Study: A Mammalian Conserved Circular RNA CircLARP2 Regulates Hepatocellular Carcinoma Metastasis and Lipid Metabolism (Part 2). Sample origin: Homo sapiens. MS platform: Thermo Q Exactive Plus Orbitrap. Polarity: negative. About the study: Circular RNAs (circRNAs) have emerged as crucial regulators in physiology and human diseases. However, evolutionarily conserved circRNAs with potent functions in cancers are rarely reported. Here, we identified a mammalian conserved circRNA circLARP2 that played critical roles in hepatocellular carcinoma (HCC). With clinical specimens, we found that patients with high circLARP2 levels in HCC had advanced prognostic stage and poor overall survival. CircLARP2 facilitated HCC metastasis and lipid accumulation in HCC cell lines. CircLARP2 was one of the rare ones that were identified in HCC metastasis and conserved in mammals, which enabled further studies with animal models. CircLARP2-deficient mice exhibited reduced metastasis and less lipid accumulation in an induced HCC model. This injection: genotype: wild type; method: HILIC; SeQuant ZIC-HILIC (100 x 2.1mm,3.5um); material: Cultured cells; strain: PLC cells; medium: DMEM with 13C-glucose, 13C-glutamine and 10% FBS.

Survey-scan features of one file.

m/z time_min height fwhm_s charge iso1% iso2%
173.044 0.61 4.0e6 2 - - -
233.000 0.61 3.8e6 2 - - -
326.759 0.61 3.6e6 1 - - -
272.795 0.61 3.6e6 1 - - -
218.035 0.61 3.4e6 3 - - -
148.052 0.61 3.4e6 2 - - -
211.018 0.61 3.1e6 2 - - -
290.959 0.61 3.0e6 1 - - -
328.756 0.61 2.9e6 1 - - -
228.996 0.61 2.3e6 2 - - -
212.839 0.61 2.3e6 1 - - -
324.762 0.61 2.0e6 1 - - -
207.014 0.61 1.6e6 2 - - -
225.986 0.61 1.6e6 1 1 18 24
169.834 0.61 1.6e6 1 - - -
384.718 0.61 1.5e6 1 - - -
230.000 0.61 1.5e6 2 - - -
386.715 0.61 1.5e6 1 - - -
154.881 0.61 1.5e6 1 - - -
284.775 0.61 1.4e6 1 - - -
131.045 0.61 1.4e6 3 - - -
208.018 0.61 1.3e6 2 - - -
330.754 0.61 1.3e6 1 - - -
181.966 0.61 1.3e6 2 - - -
147.049 0.61 1.2e6 2 - - -
134.047 0.61 1.5e7 2 - - -
106.069 0.61 4.7e6 2 - - -
135.050 0.61 4.4e6 2 - - -
132.030 0.61 1.2e6 3 - - -
336.069 0.62 1.6e6 6 - - -
430.097 0.62 2.3e6 4 1 14 7
196.811 0.62 2.0e6 6 - - -
197.808 0.62 1.1e8 6 1 2 47
195.811 0.62 9.1e7 6 - - -
201.802 0.62 1.2e7 6 - - -
193.815 0.63 5.2e6 6 - - -
307.083 0.64 2.6e7 2 1 33 31
302.066 0.64 6.3e6 2 1 26 30
279.039 0.64 3.6e6 2 1 20 31
305.076 0.64 3.0e6 2 - - -
148.052 0.64 2.6e6 2 - - -
306.079 0.64 2.5e6 2 - - -
194.096 0.64 2.5e6 2 - - -
304.073 0.64 2.5e6 2 - - -
167.021 0.64 2.3e6 2 1 7 -
273.094 0.64 1.7e6 2 1 24 6
283.052 0.64 1.4e6 2 - - -
192.089 0.64 1.4e6 2 1 16 -
281.045 0.64 1.3e6 2 - - -
287.066 0.65 1.9e7 2 1 2 32
135.031 0.65 6.9e6 3 - - -
286.062 0.65 6.7e6 2 - - -
284.055 0.65 6.1e6 2 - - -
272.090 0.65 5.2e6 2 - - -
251.089 0.65 5.0e6 2 - - -
285.059 0.65 4.3e6 2 - - -
282.049 0.65 3.3e6 2 - - -
110.985 0.65 2.5e6 6 - - -
288.059 0.65 2.3e6 2 - - -
286.053 0.65 2.0e6 2 - - -
250.086 0.65 1.7e6 2 - - -
248.079 0.65 1.6e6 2 - - -
136.034 0.65 1.4e6 3 1 18 -
267.073 0.65 1.3e6 2 - - -
323.078 0.65 1.2e6 2 - - -
249.082 0.65 1.2e6 2 - - -
137.027 0.65 1.9e6 3 - - -
180.061 0.66 5.0e6 3 - - -
114.030 0.66 1.2e6 2 - - -
174.040 0.66 1.2e6 3 1 20 -
164.836 0.66 2.2e7 6 1 3 9
178.054 0.66 3.0e6 3 - - -
179.057 0.66 1.7e6 3 - - -
158.847 0.67 4.5e6 6 - - -
160.842 0.68 7.4e7 6 1 2 94
205.839 0.69 4.7e6 8 - - -
209.834 0.69 1.6e6 7 - - -
207.836 0.70 4.9e6 8 - - -
163.847 0.70 1.4e6 7 - - -
161.850 0.71 1.6e6 7 - - -
621.179 0.72 1.2e6 8 1 25 -
148.061 0.72 1.9e6 198 - - -
287.101 0.73 1.6e6 2 - - -
272.090 0.74 2.8e6 2 1 32 8
127.870 0.74 2.2e6 10 - - -
125.873 0.75 3.5e6 11 - - -
121.033 0.78 2.1e6 3 - - -
126.881 0.82 1.5e6 71 - - -
136.910 0.82 1.2e6 70 - - -
180.899 0.82 1.2e6 69 - - -
196.028 0.88 1.3e6 3 1 5 5
310.002 1.01 1.2e6 2 1 12 -
218.103 1.03 8.6e6 2 1 10 1
207.931 1.10 1.2e6 88 - - -
158.082 1.11 1.8e6 3 1 9 -
146.938 1.22 4.4e6 69 - - -
190.928 1.28 2.9e6 70 - - -
235.926 1.28 1.6e6 98 - - -
145.050 1.35 3.7e6 3 1 7 1
102.949 1.50 1.2e6 68 - - -
